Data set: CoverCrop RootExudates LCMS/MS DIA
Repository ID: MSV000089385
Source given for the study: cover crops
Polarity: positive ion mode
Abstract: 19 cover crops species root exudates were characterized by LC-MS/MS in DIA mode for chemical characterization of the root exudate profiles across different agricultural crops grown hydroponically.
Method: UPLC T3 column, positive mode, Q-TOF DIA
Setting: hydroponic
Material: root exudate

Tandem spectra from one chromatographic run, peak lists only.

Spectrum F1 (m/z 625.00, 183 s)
m/z (Th);Abundance
84.9603;7
100.1127;5
112.1129;5
201.0475;5
249.1583;5
261.1310;6
265.1916;7
279.0937;6
305.1577;100
306.1617;13
319.1370;39
320.1391;5
393.2471;13
455.1168;8

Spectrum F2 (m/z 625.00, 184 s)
m/z (Th);Abundance
84.9603;6
100.1128;4
105.0341;5
130.0506;5
201.0476;4
249.1579;5
261.1311;5
265.1920;6
279.0950;5
305.1579;100
306.1616;12
319.1372;30
393.2471;12
455.1162;6

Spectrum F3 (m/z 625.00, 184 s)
m/z (Th);Abundance
84.9602;5
100.1124;5
105.0342;6
130.0505;4
201.0472;4
249.1585;5
261.1320;5
265.1916;6
279.0937;5
305.1578;100
306.1617;13
319.1371;22
393.2470;10
455.1172;6

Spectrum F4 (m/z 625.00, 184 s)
m/z (Th);Abundance
84.9604;5
100.1127;5
105.0340;7
130.0506;4
201.0468;4
249.1581;6
261.1318;4
265.1917;7
279.0934;4
305.1575;100
306.1614;13
319.1367;18
393.2469;9
455.1173;5

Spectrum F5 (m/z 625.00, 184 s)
m/z (Th);Abundance
84.9601;4
100.1127;5
105.0342;7
130.0509;4
249.1591;5
261.1319;4
265.1922;7
279.0946;4
305.1581;100
306.1623;12
319.1378;15
393.2473;8
451.1221;3
455.1178;5

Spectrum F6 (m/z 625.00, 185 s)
m/z (Th);Abundance
84.9602;4
100.1129;4
105.0339;5
130.0508;4
201.0469;3
249.1584;4
261.1319;4
265.1920;6
279.0947;3
305.1579;100
306.1621;13
319.1373;13
393.2473;8
455.1162;4

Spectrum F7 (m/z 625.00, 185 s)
m/z (Th);Abundance
84.0448;3
84.9603;4
100.1127;4
105.0340;4
130.0505;5
261.1310;3
265.1912;6
279.0933;3
305.1577;100
305.3349;3
306.1614;13
319.1371;13
393.2475;7
455.1171;5

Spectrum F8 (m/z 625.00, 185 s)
m/z (Th);Abundance
84.0449;3
84.9599;4
100.1126;3
105.0342;3
130.0504;6
261.1307;3
265.1917;6
279.0948;3
305.1578;100
305.3349;3
306.1621;13
319.1369;13
393.2474;7
455.1180;5

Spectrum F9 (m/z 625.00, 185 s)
m/z (Th);Abundance
84.0448;4
84.9596;3
100.1122;4
130.0502;6
212.1288;3
261.1308;3
265.1917;5
279.0939;3
305.1577;100
305.3348;3
306.1618;13
319.1366;14
393.2472;8
455.1180;5

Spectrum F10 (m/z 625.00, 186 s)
m/z (Th);Abundance
84.0448;3
84.9601;4
100.1123;3
130.0503;6
212.1286;3
261.1313;4
265.1918;5
279.0933;3
305.1577;100
305.3350;3
306.1616;13
319.1370;14
393.2481;8
455.1174;5

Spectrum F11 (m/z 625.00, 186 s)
m/z (Th);Abundance
84.0448;3
84.9603;3
100.1130;3
130.0502;4
261.1313;4
265.1917;4
279.0937;3
305.1581;100
305.3351;3
306.1622;13
319.1375;15
321.1286;3
393.2478;8
455.1179;5

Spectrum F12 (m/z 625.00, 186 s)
m/z (Th);Abundance
84.0445;5
84.9598;8
89.0601;4
91.0540;3
100.1130;3
112.1122;3
130.0497;3
261.1317;3
265.1917;4
305.1581;100
306.1621;13
319.1377;15
393.2483;8
455.1184;4

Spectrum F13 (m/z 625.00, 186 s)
m/z (Th);Abundance
84.9604;3
112.1124;2
138.0657;3
201.0471;2
261.1312;4
265.1917;4
279.0938;3
305.1577;100
305.3347;3
306.1616;13
319.1372;13
321.1284;3
393.2473;8
455.1179;4

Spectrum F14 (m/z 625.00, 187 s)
m/z (Th);Abundance
84.9604;3
112.1127;2
138.0651;3
201.0473;2
261.1312;4
265.1916;3
279.0939;3
305.1579;100
305.3348;4
306.1614;13
319.1372;13
321.1277;3
393.2472;9
455.1190;3

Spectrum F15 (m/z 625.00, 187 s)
m/z (Th);Abundance
84.9599;3
112.1125;2
138.0656;3
201.0471;2
261.1318;5
265.1917;4
279.0943;2
305.1577;100
305.3346;4
306.1619;13
319.1367;15
321.1275;3
393.2468;9
455.1193;3

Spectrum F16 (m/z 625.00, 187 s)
m/z (Th);Abundance
84.9601;2
112.1126;2
138.0660;3
261.1317;6
265.1913;4
279.0941;2
305.1578;100
305.3348;4
306.1613;13
319.1368;21
320.1398;3
321.1287;3
393.2473;10
455.1190;3

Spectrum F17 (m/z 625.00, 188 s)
m/z (Th);Abundance
84.9599;3
138.0656;3
201.0479;2
261.1312;8
265.1913;5
279.0934;2
305.1577;100
305.3347;4
306.1616;13
319.1370;30
320.1404;4
321.1304;3
393.2473;11
455.1184;3

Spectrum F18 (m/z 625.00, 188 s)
m/z (Th);Abundance
84.9599;2
138.0663;3
261.1313;9
265.1917;4
279.0941;2
305.1578;100
305.3347;4
306.1615;13
319.1370;33
320.1404;4
321.1295;3
393.2469;11
394.2501;2
455.1176;3

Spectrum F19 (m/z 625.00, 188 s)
m/z (Th);Abundance
84.9600;2
138.0652;2
261.1316;6
265.1918;4
279.0944;2
305.1581;100
305.3349;4
306.1617;14
319.1371;24
320.1402;3
321.1288;3
393.2480;13
394.2503;2
455.1175;2

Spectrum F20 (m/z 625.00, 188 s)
m/z (Th);Abundance
84.9604;2
89.0603;2
138.0662;2
261.1316;4
265.1922;2
305.1584;100
305.3347;4
306.1617;16
307.1641;2
319.1372;13
321.1275;3
393.2480;14
394.2500;3
455.1187;2

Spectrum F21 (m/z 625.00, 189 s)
m/z (Th);Abundance
84.9606;1
89.0604;2
138.0660;2
261.1318;2
265.1922;2
279.0946;1
305.1585;100
306.1608;11
307.1696;1
319.1375;6
321.1269;3
393.2475;13
394.2499;3
455.1169;2

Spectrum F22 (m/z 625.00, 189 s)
m/z (Th);Abundance
84.9602;1
89.0601;2
138.0664;2
195.0891;1
265.1921;1
305.1577;100
306.1603;11
306.1746;2
307.1616;2
319.1375;2
321.1276;2
393.2481;10
394.2505;2
455.1172;1

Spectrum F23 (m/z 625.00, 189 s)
m/z (Th);Abundance
84.9603;2
107.0496;3
138.0667;5
195.0891;3
279.0931;2
305.1584;100
305.3350;4
306.1619;15
307.1638;2
321.1267;3
393.2479;18
394.2505;3
455.1175;3
479.1551;2

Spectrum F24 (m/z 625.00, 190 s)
m/z (Th);Abundance
84.9600;4
107.0497;4
114.0924;3
138.0665;6
195.0879;3
201.0476;3
279.0947;4
305.1580;100
305.3351;3
306.1622;14
393.2479;35
394.2499;7
455.1168;5
479.1545;4

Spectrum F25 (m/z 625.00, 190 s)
m/z (Th);Abundance
84.9598;8
107.0500;7
112.1122;6
114.0919;6
138.0662;8
201.0472;6
265.1920;6
279.0943;6
305.1582;93
306.1617;12
393.2477;100
394.2504;20
455.1173;11
479.1545;8

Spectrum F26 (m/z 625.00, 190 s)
m/z (Th);Abundance
84.9601;8
91.0546;5
112.1132;6
114.0923;6
201.0467;6
227.1765;5
265.1924;5
279.0944;6
305.1579;33
306.1622;4
393.2476;100
394.2502;20
455.1165;10
479.1564;5

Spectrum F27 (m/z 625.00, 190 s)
m/z (Th);Abundance
84.9600;8
91.0542;5
107.0498;4
112.1124;6
114.0916;5
201.0478;6
227.1758;4
265.1917;6
279.0934;6
305.1578;13
380.2168;5
393.2477;100
394.2506;19
455.1163;11

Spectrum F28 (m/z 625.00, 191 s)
m/z (Th);Abundance
84.9600;10
91.0545;7
112.1128;7
114.0917;6
201.0472;7
265.1919;10
279.0947;8
305.1568;8
348.1635;5
380.2164;7
392.2151;5
393.2484;100
394.2509;20
455.1170;17

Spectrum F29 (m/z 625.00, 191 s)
m/z (Th);Abundance
84.9602;16
91.0545;11
112.1126;11
114.0915;8
127.0385;8
201.0475;12
265.1917;18
279.0929;13
348.1644;9
380.2170;12
392.2152;9
393.2477;100
394.2509;20
455.1173;31

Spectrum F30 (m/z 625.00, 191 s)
m/z (Th);Abundance
84.9601;27
91.0549;19
112.1126;20
127.0400;17
201.0467;18
242.1767;15
265.1914;37
279.0938;21
348.1653;18
380.2159;22
392.2160;16
393.2472;100
394.2490;19
455.1169;59

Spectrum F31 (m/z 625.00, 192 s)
m/z (Th);Abundance
84.9603;40
91.0546;27
112.1130;31
127.0388;25
201.0471;29
265.1917;60
266.1901;19
279.0934;29
348.1645;25
378.2363;20
380.2154;33
392.2157;24
393.2478;91
455.1164;100

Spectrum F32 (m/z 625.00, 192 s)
m/z (Th);Abundance
84.9604;38
91.0545;26
112.1120;29
127.0400;28
138.0917;18
201.0470;23
265.1919;51
266.1901;18
279.0945;28
348.1640;27
380.2160;36
392.2158;26
393.2462;50
455.1166;100

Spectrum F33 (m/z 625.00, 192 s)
m/z (Th);Abundance
84.9601;33
91.0547;26
112.1125;37
127.0396;29
138.0915;20
201.0465;23
265.1918;42
279.0949;29
348.1645;28
380.2160;34
392.2154;24
393.2461;40
455.1173;100
456.1216;18

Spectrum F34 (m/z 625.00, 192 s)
m/z (Th);Abundance
84.9602;29
91.0550;24
112.1127;36
127.0404;33
138.0924;25
201.0477;22
265.1922;33
275.1484;17
279.0940;24
348.1647;26
380.2157;32
392.2164;24
393.2457;33
455.1170;100

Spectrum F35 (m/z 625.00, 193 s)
m/z (Th);Abundance
84.9599;19
91.0546;17
112.1125;23
127.0395;33
138.0919;16
201.0466;15
265.1914;19
279.0945;16
348.1627;18
380.2152;26
392.2161;16
393.2467;21
455.1168;100
456.1198;17

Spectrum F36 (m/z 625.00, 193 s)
m/z (Th);Abundance
84.9602;12
91.0544;12
112.1123;12
127.0398;34
201.0479;10
265.1922;9
279.0944;11
329.0854;11
348.1632;11
380.2164;22
392.2155;11
393.2466;16
455.1166;100
456.1210;18

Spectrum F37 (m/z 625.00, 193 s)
m/z (Th);Abundance
84.9606;10
91.0543;12
112.1129;8
127.0396;36
201.0479;8
265.1916;7
279.0945;8
329.0853;11
348.1638;9
380.2164;24
392.2166;11
393.2467;13
455.1168;100
456.1202;18

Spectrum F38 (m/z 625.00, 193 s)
m/z (Th);Abundance
84.9603;11
91.0549;14
127.0401;35
201.0471;8
225.0921;7
275.1475;7
279.0946;9
329.0856;10
348.1645;10
380.2163;30
392.2166;12
393.2465;14
455.1173;100
456.1205;18

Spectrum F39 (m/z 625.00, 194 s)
m/z (Th);Abundance
84.9603;14
91.0548;22
127.0402;35
201.0469;11
275.1475;11
279.0951;12
329.0845;11
348.1636;14
363.1636;9
380.2155;36
392.2161;23
393.2458;20
455.1169;100
456.1208;18

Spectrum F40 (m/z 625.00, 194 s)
m/z (Th);Abundance
84.9605;25
91.0546;35
127.0398;31
201.0467;17
275.1475;20
279.0947;19
348.1640;23
363.1631;16
380.2160;47
389.1785;12
392.2166;45
393.2456;32
455.1168;100
456.1202;16

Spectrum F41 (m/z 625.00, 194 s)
m/z (Th);Abundance
84.9603;44
91.0550;58
127.0406;31
200.1082;25
201.0480;31
266.1856;33
275.1468;34
279.0942;33
348.1637;45
363.1631;30
380.2163;75
392.2155;78
393.2452;67
455.1173;100

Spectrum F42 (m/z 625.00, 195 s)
m/z (Th);Abundance
84.9602;60
91.0548;64
200.1071;36
201.0478;48
266.1855;51
275.1477;44
279.0933;47
348.1644;61
363.1637;47
380.2162;98
389.1798;40
392.2155;93
393.2455;100
455.1170;62

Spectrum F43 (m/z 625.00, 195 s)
m/z (Th);Abundance
84.9603;53
91.0551;57
107.0500;38
200.1080;36
201.0473;36
266.1850;40
275.1464;36
279.0945;40
348.1633;59
363.1637;45
380.2159;100
389.1786;34
392.2160;77
393.2480;94

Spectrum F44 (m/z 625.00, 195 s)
m/z (Th);Abundance
84.9602;36
91.0548;33
107.0498;37
200.1083;31
201.0479;30
266.1854;30
275.1470;31
279.0948;35
348.1643;51
363.1640;41
380.2165;100
389.1790;35
392.2157;61
393.2463;80

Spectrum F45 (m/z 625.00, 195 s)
m/z (Th);Abundance
84.9599;33
91.0546;28
107.0499;47
200.1080;31
201.0466;25
266.1844;26
275.1471;32
279.0940;33
348.1639;46
363.1630;39
380.2159;100
389.1775;29
392.2164;64
393.2454;81

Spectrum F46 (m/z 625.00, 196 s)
m/z (Th);Abundance
84.9599;37
91.0541;33
107.0498;54
200.1080;33
204.9821;36
225.0927;32
275.1481;36
279.0948;34
348.1644;56
363.1627;47
380.2159;99
389.1797;33
392.2158;65
393.2461;100

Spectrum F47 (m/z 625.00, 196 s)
m/z (Th);Abundance
84.9602;36
91.0549;34
107.0499;53
204.9818;43
266.1849;45
275.1468;32
279.0940;32
348.1641;52
363.1630;51
380.2160;84
385.9724;32
389.1773;32
392.2153;53
393.2463;100

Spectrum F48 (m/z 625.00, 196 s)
m/z (Th);Abundance
84.9602;29
91.0544;28
107.0498;36
204.9814;44
266.1850;43
279.0940;30
348.1633;49
357.0190;39
363.1629;51
380.2150;62
385.9730;36
389.1788;27
392.2148;33
393.2458;100

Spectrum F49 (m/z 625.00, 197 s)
m/z (Th);Abundance
84.9602;23
107.0497;21
149.0236;20
201.0478;20
204.9809;34
266.1854;24
279.0945;23
348.1642;39
357.0192;32
363.1635;45
380.2151;33
385.9725;29
393.2473;100
394.2478;22

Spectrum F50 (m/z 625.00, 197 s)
m/z (Th);Abundance
84.9601;14
91.0544;11
149.0240;14
201.0476;12
204.9815;23
279.0935;13
348.1638;26
357.0190;21
363.1635;31
380.2157;13
385.9724;20
389.1779;10
393.2478;100
394.2498;21

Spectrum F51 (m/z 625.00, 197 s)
m/z (Th);Abundance
84.9599;9
91.0547;8
149.0239;11
201.0471;10
204.9817;20
279.0942;11
297.1423;7
348.1639;34
349.1756;9
357.0186;17
363.1626;28
385.9724;17
393.2474;100
394.2502;20

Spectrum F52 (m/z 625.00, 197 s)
m/z (Th);Abundance
84.9601;11
91.0545;9
149.0236;12
204.9811;19
279.0939;10
297.1416;10
348.1635;50
349.1778;16
357.0185;17
363.1634;35
385.9731;17
389.1779;9
393.2474;100
394.2490;22

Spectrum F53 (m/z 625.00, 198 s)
m/z (Th);Abundance
84.9601;15
149.0236;16
204.9815;27
279.0937;12
297.1423;16
305.1577;13
348.1639;68
349.1790;30
357.0192;21
363.1634;55
385.9723;22
389.1786;15
393.2477;100
394.2482;22

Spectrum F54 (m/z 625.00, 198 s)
m/z (Th);Abundance
84.9602;22
149.0234;23
204.9816;42
279.0940;22
297.1432;29
348.1641;79
349.1808;55
357.0191;36
363.1638;100
385.9725;33
389.1792;22
393.2468;90
394.2474;23
427.1951;21

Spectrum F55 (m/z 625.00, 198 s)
m/z (Th);Abundance
84.9602;21
149.0238;22
204.9812;36
279.0949;20
297.1421;21
305.1577;21
348.1637;41
349.1828;74
357.0191;30
363.1634;100
385.9727;31
393.2435;41
427.1946;27
495.1495;26

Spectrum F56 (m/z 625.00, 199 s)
m/z (Th);Abundance
84.9602;19
91.0548;19
149.0234;20
204.9808;32
265.1915;22
279.0936;20
305.1582;22
348.1631;18
349.1831;96
357.0196;31
363.1628;100
385.9724;28
427.1946;27
495.1493;22

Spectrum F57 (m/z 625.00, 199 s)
m/z (Th);Abundance
84.9603;12
91.0547;15
149.0236;16
204.9808;27
265.1920;15
279.0933;12
305.1571;15
349.1837;100
350.1879;16
357.0191;24
363.1631;79
364.1665;12
385.9724;25
427.1950;16

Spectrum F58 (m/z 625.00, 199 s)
m/z (Th);Abundance
84.9599;10
91.0546;10
149.0235;14
204.9811;26
265.1919;11
279.0939;10
305.1577;12
349.1837;100
350.1874;15
357.0198;22
363.1629;64
364.1684;10
385.9727;21
425.1434;13

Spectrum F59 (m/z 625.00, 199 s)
m/z (Th);Abundance
91.0546;7
149.0241;12
204.9816;22
213.0902;7
225.0917;7
305.1573;9
349.1839;100
350.1877;16
357.0192;19
363.1629;54
364.1669;8
385.9728;19
409.1113;8
425.1430;14

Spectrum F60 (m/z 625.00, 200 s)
m/z (Th);Abundance
149.0239;9
172.1123;6
204.9815;17
305.1578;7
349.1838;100
350.1877;15
357.0195;16
363.1633;45
364.1680;7
367.1838;5
385.9725;14
392.2159;7
409.1107;7
425.1428;9

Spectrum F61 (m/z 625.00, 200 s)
m/z (Th);Abundance
149.0239;6
172.1130;6
204.9813;12
280.1559;4
305.1580;6
349.1841;100
350.1876;15
357.0194;10
363.1633;34
364.1679;5
367.1848;6
385.9726;11
392.2144;6
409.1117;7

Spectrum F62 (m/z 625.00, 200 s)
m/z (Th);Abundance
149.0239;5
172.1123;5
204.9813;7
305.1584;5
349.1840;100
350.1874;15
357.0192;6
363.1631;25
364.1677;4
365.1586;3
367.1845;5
385.9723;6
392.2166;4
409.1120;5

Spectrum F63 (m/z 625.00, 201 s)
m/z (Th);Abundance
149.0239;3
172.1127;3
204.9810;4
305.1575;4
349.1838;100
349.3731;4
350.1874;15
357.0188;3
363.1633;19
364.1679;3
365.1573;3
367.1837;3
385.9721;3
409.1115;3

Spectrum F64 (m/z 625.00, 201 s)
m/z (Th);Abundance
84.9600;3
89.0602;2
133.0858;3
172.1124;2
279.0941;2
305.1569;3
349.1839;100
349.3732;4
350.1875;15
351.1896;3
363.1632;15
364.1674;2
365.1564;3
465.2688;2

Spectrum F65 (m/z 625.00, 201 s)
m/z (Th);Abundance
84.9602;3
89.0596;2
133.0862;3
201.0471;2
279.0939;2
305.1577;3
349.1838;100
349.3730;4
350.1875;15
351.1897;2
363.1633;13
364.1670;2
365.1570;3
465.2697;2

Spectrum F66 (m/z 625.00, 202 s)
m/z (Th);Abundance
84.9600;3
89.0600;2
133.0857;3
201.0470;2
279.0940;2
305.1578;3
349.1839;100
349.3731;4
350.1875;15
351.1889;2
363.1630;12
364.1671;2
365.1568;3
465.2699;2

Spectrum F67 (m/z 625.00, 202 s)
m/z (Th);Abundance
84.9601;2
89.0600;2
133.0860;3
279.0938;2
305.1572;3
349.1839;100
349.3730;4
350.1876;15
351.1895;2
363.1631;13
364.1678;2
365.1581;3
394.2311;2
523.1792;2

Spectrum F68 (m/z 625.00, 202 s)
m/z (Th);Abundance
84.9600;2
89.0600;2
133.0865;3
201.0474;2
279.0931;2
305.1576;3
349.1837;100
349.3728;4
350.1871;16
351.1890;2
363.1626;14
364.1676;2
365.1576;3
523.1801;3

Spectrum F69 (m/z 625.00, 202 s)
m/z (Th);Abundance
84.9601;2
89.0601;2
133.0862;3
152.0629;2
245.1369;2
279.0937;2
305.1576;3
349.1838;100
349.3729;4
350.1874;15
351.1893;2
363.1631;13
365.1574;3
523.1801;3

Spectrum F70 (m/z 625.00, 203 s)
m/z (Th);Abundance
84.9601;2
89.0603;2
133.0858;3
245.1361;2
249.1966;2
305.1572;3
349.1837;100
349.3727;4
350.1871;15
351.1898;2
363.1625;12
364.1676;2
365.1575;3
523.1811;2

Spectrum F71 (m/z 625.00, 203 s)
m/z (Th);Abundance
84.9599;2
89.0598;2
133.0862;2
245.1367;2
249.1963;2
279.0943;2
305.1575;3
349.1838;100
349.3728;4
350.1874;16
351.1893;2
363.1627;11
364.1663;2
365.1571;3

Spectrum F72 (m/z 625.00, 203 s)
m/z (Th);Abundance
84.9598;2
89.0600;2
133.0860;3
245.1359;2
249.1962;2
279.0943;2
305.1578;3
349.1841;100
349.3732;4
350.1875;15
351.1886;2
363.1629;13
364.1676;2
365.1575;3

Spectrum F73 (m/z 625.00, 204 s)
m/z (Th);Abundance
84.9603;2
89.0602;2
114.0917;2
133.0859;3
245.1373;2
249.1973;3
305.1586;5
349.1844;100
349.3733;4
350.1877;15
351.1895;2
363.1634;17
364.1678;2
365.1583;3

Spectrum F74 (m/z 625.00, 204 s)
m/z (Th);Abundance
84.9601;2
89.0600;3
114.0924;2
133.0863;3
245.1374;2
249.1971;3
266.1849;2
305.1578;8
349.1839;100
350.1891;13
363.1633;30
364.1681;4
365.1588;4
380.2164;2

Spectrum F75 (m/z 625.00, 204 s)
m/z (Th);Abundance
84.9603;2
89.0599;4
133.0861;4
213.0921;2
249.1973;2
266.1862;2
279.0948;2
305.1577;6
349.1847;100
350.1890;11
363.1629;24
364.1671;3
365.1580;4
380.2169;2

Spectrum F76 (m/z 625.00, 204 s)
m/z (Th);Abundance
84.9602;1
89.0602;3
133.0864;3
152.0629;1
213.0915;2
218.1545;1
249.1973;2
305.1579;4
349.1837;100
350.1877;12
351.1893;2
363.1631;15
364.1671;2
365.1575;4

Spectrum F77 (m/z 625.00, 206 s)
m/z (Th);Abundance
84.9599;7
112.1123;5
119.0493;4
151.1231;6
201.0473;5
218.1554;5
236.1654;8
245.1367;6
249.1974;18
303.1421;5
349.1843;100
350.1880;15
394.2318;13
506.3321;5

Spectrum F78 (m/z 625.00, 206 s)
m/z (Th);Abundance
84.9603;18
112.1128;12
119.0497;13
151.1236;18
167.1185;12
201.0483;12
236.1653;28
249.1973;52
275.1469;12
279.0948;14
303.1431;12
349.1843;100
350.1874;14
394.2324;34

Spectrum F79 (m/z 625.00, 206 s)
m/z (Th);Abundance
69.0453;23
84.9602;29
119.0501;23
121.0891;19
151.1234;33
167.1181;24
201.0471;20
236.1651;52
249.1969;100
250.2006;20
275.1487;23
279.0941;21
349.1843;61
394.2319;55

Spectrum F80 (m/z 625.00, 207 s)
m/z (Th);Abundance
69.0451;20
84.9606;19
119.0499;15
151.1238;31
167.1182;23
201.0482;16
236.1649;20
249.1972;100
250.2011;18
275.1474;15
279.0952;17
392.2143;14
394.2317;41
506.3324;17

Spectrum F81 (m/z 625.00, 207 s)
m/z (Th);Abundance
69.0449;19
84.9600;17
119.0499;12
151.1231;26
167.1183;24
201.0483;12
225.0922;13
249.1972;100
250.2000;15
275.1474;12
279.0939;13
392.2053;32
394.2320;42
506.3330;15

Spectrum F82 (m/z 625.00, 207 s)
m/z (Th);Abundance
69.0449;17
84.9603;16
119.0497;12
151.1235;27
167.1179;24
201.0475;13
225.0923;12
249.1969;100
250.2002;17
275.1468;13
279.0944;13
392.2068;38
394.2317;43
506.3319;14

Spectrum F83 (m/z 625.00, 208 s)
m/z (Th);Abundance
69.0451;17
84.9603;16
119.0498;14
151.1231;25
167.1183;22
201.0480;12
231.1864;12
249.1970;100
250.1998;17
275.1471;12
279.0945;15
392.2085;31
394.2317;42
506.3322;15

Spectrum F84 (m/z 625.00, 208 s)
m/z (Th);Abundance
69.0450;17
84.9602;15
119.0496;21
151.1234;27
167.1185;25
231.1859;12
249.1968;100
250.2006;16
275.1456;15
279.0940;12
392.1896;12
392.2083;23
394.2313;44
506.3314;15

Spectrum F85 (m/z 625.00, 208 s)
m/z (Th);Abundance
69.0451;16
84.9603;14
91.0545;11
119.0500;26
151.1233;24
167.1184;26
218.1552;16
231.1868;12
249.1971;100
250.1994;17
275.1469;19
392.1944;21
394.2315;43
506.3319;15

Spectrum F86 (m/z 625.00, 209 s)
m/z (Th);Abundance
69.0452;17
84.9604;13
91.0548;11
119.0497;27
151.1232;24
167.1182;23
218.1544;14
231.1863;12
249.1972;100
250.2002;16
275.1474;21
392.1934;22
394.2318;42
506.3318;16

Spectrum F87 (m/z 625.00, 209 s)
m/z (Th);Abundance
69.0452;16
84.9604;11
119.0500;23
151.1234;25
167.1184;25
218.1551;11
249.1969;100
250.2006;17
275.1474;16
279.0946;11
392.1910;19
394.2318;42
479.2844;12
506.3316;14

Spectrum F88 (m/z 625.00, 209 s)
m/z (Th);Abundance
69.0450;17
84.9604;10
119.0501;14
151.1235;27
167.1182;25
231.1870;9
249.1971;100
250.2000;18
392.1908;16
394.2316;43
395.2351;9
433.2057;10
479.2846;13
506.3321;13

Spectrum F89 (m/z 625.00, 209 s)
m/z (Th);Abundance
69.0448;18
84.9604;9
119.0493;8
151.1236;28
167.1182;23
231.1862;8
249.1971;100
250.2001;17
392.1904;14
394.2320;46
395.2347;9
433.2050;9
479.2845;10
506.3316;12

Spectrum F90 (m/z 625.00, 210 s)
m/z (Th);Abundance
69.0449;17
84.9600;7
151.1234;29
167.1180;22
249.1969;100
250.1999;17
303.1418;6
392.1895;11
394.2317;50
395.2346;10
407.1888;7
433.2046;9
479.2837;8
506.3322;10

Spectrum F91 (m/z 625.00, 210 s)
m/z (Th);Abundance
69.0449;18
84.9603;7
114.0920;6
151.1234;30
167.1181;24
249.1971;100
250.2002;17
283.1574;6
392.1894;12
394.2316;50
395.2345;10
407.1884;7
433.2055;7
506.3303;9
